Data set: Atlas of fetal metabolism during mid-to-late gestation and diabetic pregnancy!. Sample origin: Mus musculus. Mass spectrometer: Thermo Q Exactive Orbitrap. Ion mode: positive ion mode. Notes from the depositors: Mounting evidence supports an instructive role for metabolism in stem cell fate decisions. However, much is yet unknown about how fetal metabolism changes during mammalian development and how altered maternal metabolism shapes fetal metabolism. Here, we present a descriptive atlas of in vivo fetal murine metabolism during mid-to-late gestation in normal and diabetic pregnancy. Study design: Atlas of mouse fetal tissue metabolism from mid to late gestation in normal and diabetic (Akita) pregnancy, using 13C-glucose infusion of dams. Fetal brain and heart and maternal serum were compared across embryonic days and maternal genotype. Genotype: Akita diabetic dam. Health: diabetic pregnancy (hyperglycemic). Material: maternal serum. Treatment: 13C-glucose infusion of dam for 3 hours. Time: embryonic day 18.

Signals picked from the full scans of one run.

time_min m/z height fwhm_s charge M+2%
16.30 506.8473 8.6e3 38 - -
16.30 115.0946 7.2e3 206 - -
16.30 113.0710 5.4e3 192 - -
16.30 134.0444 5.3e3 28 - -
16.36 142.0051 2.8e4 80 - -
16.36 257.1485 1.1e4 67 - -
16.53 128.9474 2.4e5 16 - -
16.53 140.9710 7.0e4 78 - -
16.53 124.0966 3.9e4 544 - -
16.53 88.9778 2.5e4 10 - -
16.58 234.9584 1.3e5 22 - -
16.58 484.8933 7.3e4 29 - -
16.58 274.9612 7.0e4 22 - -
16.58 206.9426 5.4e4 53 - -
16.63 128.9633 2.5e5 19 - -
16.63 168.9666 2.5e5 19 - -
16.63 128.9716 2.3e5 22 - -
16.63 168.9394 2.2e5 26 - -
16.63 128.9447 1.7e5 19 - -
16.63 592.7998 1.4e5 19 - -
16.63 274.8604 1.1e5 19 - -
16.63 168.9616 1.0e5 19 - -
16.63 168.9740 9.8e4 19 - -
16.63 455.8626 9.0e4 16 - -
16.63 212.0319 7.3e4 20 - -
16.63 256.0578 7.2e4 32 - -
16.63 168.9335 5.5e4 22 - -
16.63 358.8435 4.2e4 16 - -
16.63 169.9793 3.8e4 16 - -
16.63 106.9598 3.5e4 16 - -
16.68 643.8357 4.2e5 16 - -
16.68 747.8269 4.2e5 13 1 -
16.68 727.8174 4.0e5 13 1 -
16.68 559.8540 3.8e5 16 - -
16.68 842.8004 3.7e5 16 - -
16.68 946.7912 3.6e5 19 1 -
16.68 769.8085 3.2e5 16 - -
16.68 147.9976 3.1e5 26 - -
16.68 789.8181 3.0e5 16 - -
16.68 537.8720 2.9e5 19 - -
16.68 211.9510 2.8e5 19 - -
16.68 636.7902 2.8e5 19 - -
16.68 853.7908 2.3e5 16 1 -
16.68 506.8723 2.3e5 13 - -
16.68 696.8172 2.3e5 13 - -
16.68 926.7824 2.2e5 16 - -
16.68 811.8001 2.2e5 16 - -
16.68 831.8081 2.1e5 16 - -
16.68 517.8626 2.0e5 16 - -
16.68 873.7996 2.0e5 13 - -
16.68 895.7816 1.9e5 16 - -
16.68 612.8356 1.9e5 16 - -
16.68 937.7726 1.9e5 16 - -
16.68 70.3156 1.8e5 19 - -
16.68 990.7524 1.8e5 16 - -
16.68 782.7727 1.8e5 19 - -
16.68 528.8538 1.8e5 16 - -
16.68 622.3551 1.7e5 13 2 -
16.68 633.3469 1.7e5 13 - -
16.68 314.9011 1.6e5 19 - -
16.68 717.3285 1.4e5 16 - -
16.68 317.9146 1.4e5 19 - -
16.68 413.8714 1.4e5 13 - -
16.68 79.6469 1.3e5 13 - -
16.68 664.3463 1.3e5 16 2 -
16.68 475.8717 1.2e5 13 - -
16.68 915.7916 1.2e5 16 - -
16.68 186.9559 1.2e5 19 - -
16.68 675.3378 1.2e5 16 2 -
16.68 580.3648 1.2e5 13 2 -
16.68 658.7717 1.2e5 16 - -
16.68 190.9532 1.2e5 26 - -
16.68 706.3382 1.1e5 16 2 -
16.68 928.7541 1.1e5 16 - -
16.68 759.3192 1.1e5 16 2 -
16.68 398.8835 1.1e5 16 - -
16.68 497.8537 1.0e5 16 - -
16.68 591.3551 9.9e4 16 - -
16.68 665.8171 9.9e4 16 - -
16.68 581.8356 9.6e4 16 - -
16.68 77.2045 9.6e4 19 - -
16.68 623.8258 9.4e4 13 - -
16.68 864.7798 9.4e4 16 - -
16.68 602.3469 9.2e4 10 - -
16.68 804.7546 9.1e4 16 - -
16.68 127.9692 8.4e4 19 - -
16.68 539.8445 8.4e4 16 - -
16.68 495.8809 8.3e4 13 - -
16.68 801.3098 8.3e4 16 - -
16.68 88.9781 8.2e4 13 - -
16.68 790.3201 8.1e4 13 - -
16.68 379.9148 7.9e4 16 - -
16.68 812.3016 7.8e4 13 - -
16.68 444.8720 7.6e4 16 - -
16.68 560.3548 7.5e4 10 - -
16.68 251.9434 7.5e4 13 - -
16.68 209.9717 7.2e4 22 - -
16.68 957.7809 7.2e4 16 - -
16.68 728.3194 7.2e4 13 2 -
16.68 72.7580 7.0e4 16 - -
16.68 549.3644 6.7e4 16 - -
16.68 86.5357 6.7e4 13 - -
16.68 707.8085 6.2e4 16 - -
16.68 885.2926 5.9e4 19 - -
16.68 525.8970 5.7e4 10 - -
16.68 749.7993 5.5e4 13 - -
16.68 748.3287 5.4e4 19 2 -
16.68 145.9796 5.4e4 22 - -
16.68 136.0211 5.1e4 204 - -
16.68 273.9511 4.9e4 19 - -
16.68 917.7632 4.8e4 13 - -
16.68 354.8939 4.6e4 16 - -
16.68 938.2736 4.5e4 20 - -
16.68 466.8538 4.4e4 13 - -
16.68 948.7592 4.4e4 22 - -
16.68 228.9504 3.6e4 57 - -
16.68 74.2285 3.1e4 13 - -
16.68 697.3202 3.0e4 19 - -
16.74 168.8883 3.7e5 22 - -
16.74 105.0423 3.4e5 26 - -
16.74 169.0050 3.3e5 19 - -
16.74 128.9431 3.0e5 16 - -
16.74 760.7905 2.5e5 19 - -
16.74 168.9513 2.2e5 19 - -
16.74 234.9544 2.0e5 26 - -
16.74 128.9464 1.9e5 29 - -
16.74 128.9738 1.8e5 13 - -
16.74 720.7720 1.6e5 16 - -
16.74 296.9743 1.3e5 22 - -
16.74 168.9308 1.3e5 16 - -
16.74 296.7820 1.1e5 19 - -
16.74 104.0083 1.1e5 26 - -
16.74 780.7985 1.1e5 16 - -
16.74 275.0323 8.1e4 19 - -
16.74 234.8928 8.0e4 16 - -
16.74 168.9572 7.8e4 16 - -
16.74 686.3279 7.8e4 16 2 -
16.74 969.2713 6.2e4 16 2 -
16.74 212.9680 4.9e4 16 - -
16.74 84.9633 4.6e4 19 - -
16.74 718.8006 4.5e4 13 - -
16.74 106.9423 4.4e4 19 - -
16.74 381.1001 4.1e4 13 - -
16.74 106.9730 4.1e4 26 - -
16.74 106.9836 3.4e4 22 - -
16.79 168.9222 3.3e5 13 - -
16.79 640.8320 1.8e5 13 - -
16.79 900.7654 1.6e5 13 - -
16.79 671.8317 1.5e5 13 - -
16.79 629.8408 1.3e5 13 - -
16.79 984.7463 6.7e4 13 - -
16.85 458.8727 4.0e5 13 - -
16.85 626.8367 3.9e5 16 - -
16.85 440.8366 3.6e5 13 - -
16.85 732.8001 3.5e5 16 - -
16.85 710.8185 3.1e5 16 - -
16.85 462.8183 2.8e5 16 - -
16.85 586.8186 2.6e5 10 - -
16.85 816.7822 2.6e5 10 - -
16.85 670.8005 2.4e5 16 - -
16.85 524.8186 1.8e5 13 - -
16.85 794.8012 1.7e5 13 - -
16.85 292.8807 1.4e5 13 - -
16.85 692.7821 1.3e5 13 - -
16.85 608.8001 1.3e5 13 - -
16.85 754.7831 1.1e5 19 - -
16.85 398.8707 9.9e4 13 - -
16.85 714.7653 8.2e4 13 - -
16.85 144.9748 6.4e4 23 - -
16.90 372.8282 3.5e5 13 - -
16.90 580.8105 3.4e5 13 - -
16.90 252.8887 3.4e5 16 - -
16.90 474.8467 2.7e5 16 - -
16.90 642.8108 2.2e5 13 - -
16.90 224.9115 1.6e5 16 - -
16.90 230.9071 1.3e5 13 - -
16.90 336.8700 1.2e5 13 - -
16.95 268.8626 4.0e5 13 - -
16.95 490.8206 2.5e5 10 - -
16.95 80.9541 2.4e5 16 - -
16.95 284.8750 2.3e5 13 - -
16.95 388.8021 2.2e5 10 - -
16.95 144.9075 2.1e5 17 - -
16.95 144.9725 2.1e5 17 - -
16.95 330.8624 2.0e5 13 - -
16.95 144.9462 1.8e5 17 - -
16.95 144.9210 1.6e5 13 - -
16.95 160.8772 1.4e5 20 - -
16.95 246.8809 1.4e5 16 - -
16.95 430.8183 1.1e5 10 - -
16.95 308.8806 9.4e4 16 - -
16.95 124.9434 7.2e4 16 - -
16.95 78.9744 4.1e4 13 - -
16.95 78.9482 4.0e4 13 - -
16.95 78.9635 3.5e4 17 - -
17.01 406.8386 4.0e5 13 - -
17.01 338.8046 3.5e5 17 - -
17.01 506.7946 3.4e5 13 - -
17.01 346.8362 3.0e5 13 - -
17.01 628.7324 2.2e5 10 - -
17.01 528.7766 1.8e5 13 - -
17.01 446.7921 1.7e5 13 - -
17.01 384.7920 1.3e5 13 - -
17.01 222.9009 1.3e5 17 - -
17.01 164.8971 1.2e5 17 - -
17.01 728.6879 1.1e5 10 - -
17.01 340.8027 1.1e5 13 - -
17.01 324.8286 1.0e5 13 - -
17.01 508.7927 8.9e4 10 - -
17.01 546.7488 7.2e4 13 - -
17.01 566.7324 6.8e4 10 - -
17.01 94.9185 6.7e4 13 - -
17.01 300.8491 6.0e4 13 - -
17.01 286.8346 2.6e4 16 - -
17.01 238.8903 2.4e4 16 - -
17.07 398.7681 4.1e5 16 - -
17.07 354.7783 3.1e5 16 - -
17.07 560.7242 2.6e5 13 - -
17.07 462.7662 2.6e5 16 - -
17.07 644.7062 2.4e5 13 - -
17.07 176.8992 2.4e5 20 - -
17.07 544.7504 1.9e5 13 - -
17.07 524.7665 1.9e5 16 - -
17.07 160.9221 1.7e5 17 - -
17.07 608.7485 1.6e5 13 - -
17.07 400.7662 1.6e5 16 - -
17.07 424.8103 1.5e5 16 - -
17.07 706.7057 1.3e5 13 - -
17.07 744.6618 1.2e5 10 - -
17.07 356.7763 1.1e5 10 - -
17.07 724.6789 1.1e5 13 - -
17.07 94.9048 8.6e4 23 - -
17.07 482.7506 8.2e4 13 - -
17.07 746.6610 7.6e4 10 - -
17.07 806.6619 7.5e4 10 - -
17.07 844.6169 6.6e4 13 - -
17.07 176.8576 6.1e4 10 - -
17.07 160.9288 6.0e4 13 - -
17.07 302.8083 5.7e4 16 - -
17.07 94.9262 5.7e4 10 - -
17.07 582.7060 5.5e4 10 - -
17.07 626.7225 5.5e4 13 - -
17.07 220.8632 5.4e4 16 - -
17.07 782.6172 5.4e4 10 - -
17.07 277.0937 5.1e4 37 - -
17.07 160.8728 4.9e4 16 - -
17.07 846.6163 4.7e4 13 - -
17.07 176.8898 4.3e4 13 - -
17.07 500.7217 4.1e4 13 - -
17.07 484.7480 3.8e4 13 - -
17.07 520.7056 3.6e4 13 - -
17.07 176.8872 3.2e4 20 - -
17.07 81.9882 3.0e4 20 - -
17.07 946.5689 3.0e4 13 - -
17.07 784.6147 2.8e4 17 - -
17.07 584.7039 2.7e4 13 - -
17.07 162.9205 2.7e4 16 - -
17.07 351.0978 2.4e4 20 - -
17.12 140.9171 3.7e5 20 - -
17.12 414.7421 3.2e5 17 - -
17.12 79.9901 2.9e5 23 - -
17.12 660.6798 2.7e5 13 - -
17.12 370.7524 2.2e5 17 - -
17.12 576.6979 2.0e5 13 - -
17.12 676.6538 2.0e5 17 - -
17.12 722.6795 1.8e5 13 - -
17.12 740.6522 1.4e5 13 - -
17.12 662.6783 1.3e5 13 - -
17.12 416.7401 1.2e5 17 - -
17.12 760.6356 1.2e5 13 - -
17.12 280.8265 1.2e5 17 - -
17.12 380.7820 1.0e5 17 - -
17.12 562.7225 9.5e4 13 - -
17.12 578.6961 9.1e4 13 - -
17.12 822.6360 9.0e4 13 - -
17.12 372.7504 8.2e4 13 - -
17.12 762.6341 7.9e4 13 - -
17.12 318.7820 7.6e4 13 - -
17.12 436.7234 7.2e4 13 - -
17.12 498.7242 7.0e4 13 - -
17.12 342.8258 6.4e4 17 - -
17.12 860.5912 6.4e4 17 - -
17.12 598.6799 6.1e4 13 - -
17.12 178.8983 5.6e4 17 - -
17.12 236.8371 5.6e4 17 - -
17.12 98.9260 5.6e4 23 - -
17.12 178.8459 5.5e4 17 - -
17.12 480.7381 5.0e4 13 - -
17.12 824.6346 5.0e4 13 - -
17.12 862.5907 4.8e4 10 - -
17.12 542.7385 4.4e4 13 - -
17.12 742.6531 4.3e4 13 - -
17.12 452.6971 4.1e4 13 - -
17.12 960.5465 4.0e4 13 - -
17.12 178.8643 3.9e4 10 - -
17.12 842.6100 3.8e4 13 - -
17.12 614.6531 3.8e4 13 - -
17.12 178.8081 3.6e4 20 - -
17.12 800.5895 3.3e4 10 - -
17.12 198.8978 3.1e4 20 - -
17.12 691.6792 2.8e4 13 - -
17.12 580.6965 2.4e4 13 - -
17.12 780.6079 2.3e4 13 - -
17.12 682.6608 2.3e4 20 - -
17.12 418.7379 2.2e4 13 - -
17.12 421.1716 2.1e4 20 - -
17.12 618.6886 2.0e4 17 - -
17.12 569.7104 2.0e4 13 - -
17.18 176.9012 2.6e5 17 - -
17.18 176.9365 2.5e5 17 - -
17.18 738.6537 1.8e5 13 - -
17.18 176.8147 1.5e5 17 - -
17.18 176.8516 1.4e5 13 - -
17.18 94.9541 1.2e5 17 - -
17.18 678.6522 1.2e5 13 - -
17.18 94.9395 1.2e5 17 - -
17.18 838.6100 1.0e5 13 - -
17.18 94.9061 9.6e4 17 - -
17.18 776.6100 8.8e4 13 - -
17.18 288.0056 8.2e4 34 - -
17.18 243.9796 7.9e4 34 - -
17.18 176.8851 7.5e4 20 - -
17.18 642.6955 7.1e4 13 - -
17.18 778.6076 6.9e4 13 - -
17.18 176.8813 6.9e4 30 - -
17.18 876.5658 6.4e4 17 - -
17.18 840.6085 6.4e4 13 - -
17.18 94.9267 6.0e4 14 - -
17.18 178.9357 5.5e4 13 - -
17.18 514.6981 5.5e4 13 - -
17.18 878.5636 5.4e4 17 - -
17.18 198.9220 5.1e4 31 - -
17.18 254.8641 4.0e4 17 - -
17.18 336.8094 3.0e4 14 - -
17.18 232.0395 2.8e4 37 - -
17.18 814.5644 2.5e4 10 - -
17.18 138.9623 2.5e4 13 - -
17.18 940.5626 2.3e4 13 - -
17.18 96.9379 1.8e4 13 - -
17.18 256.8595 1.8e4 17 - -
17.23 143.9263 6.3e4 17 - -
17.23 199.8926 3.8e4 14 - -
17.23 172.9189 3.8e4 38 - -
17.23 216.9084 2.0e4 24 - -
17.29 89.0688 5.8e4 24 - -
17.35 146.9798 7.0e3 165 - -
17.40 228.1951 8.6e3 175 - -
17.46 504.7319 7.5e3 14 - -
17.46 351.1300 4.7e3 50 - -
17.52 240.8855 3.7e4 45 - -
17.52 212.0832 1.7e4 25 - -
17.52 466.7763 8.0e3 18 - -
17.52 242.8838 7.8e3 14 - -
17.52 218.1023 7.4e3 43 - -
17.52 488.7582 6.8e3 14 - -
17.52 308.8551 6.8e3 14 - -
17.52 118.1200 5.8e3 79 - -
17.52 152.0702 3.9e3 29 - -
17.58 224.9118 4.9e4 21 - -
17.58 238.8904 2.1e4 22 - -
17.58 372.8285 1.7e4 25 - -
17.58 320.8355 1.2e4 14 - -
17.58 612.7584 1.1e4 18 - -
17.58 226.9100 7.6e3 18 - -
17.58 450.8028 7.1e3 18 - -
17.58 472.7848 6.4e3 14 - -
17.58 592.7748 6.2e3 14 - -
17.58 490.8208 6.2e3 18 - -
17.58 368.8183 5.8e3 14 - -
17.58 428.7960 5.6e3 14 - -
17.64 266.8646 8.4e4 29 - -
17.64 328.8645 3.8e4 25 - -
17.64 208.9382 3.1e4 22 - -
17.64 290.8831 2.6e4 32 - -
17.64 112.9798 2.5e4 29 - -
17.64 350.8466 2.2e4 29 - -
17.64 152.9719 1.7e4 25 - -
17.64 196.8773 1.5e4 29 - -
17.64 412.8466 1.5e4 29 - -
17.64 574.8027 1.3e4 22 - -
17.64 274.9093 1.2e4 79 - -
17.64 268.8627 1.1e4 29 - -
17.64 192.9644 1.0e4 25 - -
17.64 356.8546 1.0e4 29 - -
17.64 316.8674 8.0e3 29 - -
17.64 304.8616 7.5e3 18 - -
17.64 596.7844 7.4e3 14 - -
17.64 268.9013 7.4e3 36 - -
17.64 282.8799 7.0e3 14 - -
17.64 516.8415 6.9e3 18 - -
17.64 512.8030 6.7e3 14 - -
17.64 434.8287 6.6e3 22 - -
17.64 344.8533 6.4e3 18 - -
17.64 144.8805 5.5e3 22 - -
17.64 398.8145 5.3e3 18 - -
17.64 474.8455 5.2e3 14 - -
17.64 340.8810 5.1e3 32 - -
17.64 189.1479 4.7e3 148 - -
17.64 151.0862 4.5e3 115 - -
17.70 184.9195 1.9e5 47 - -
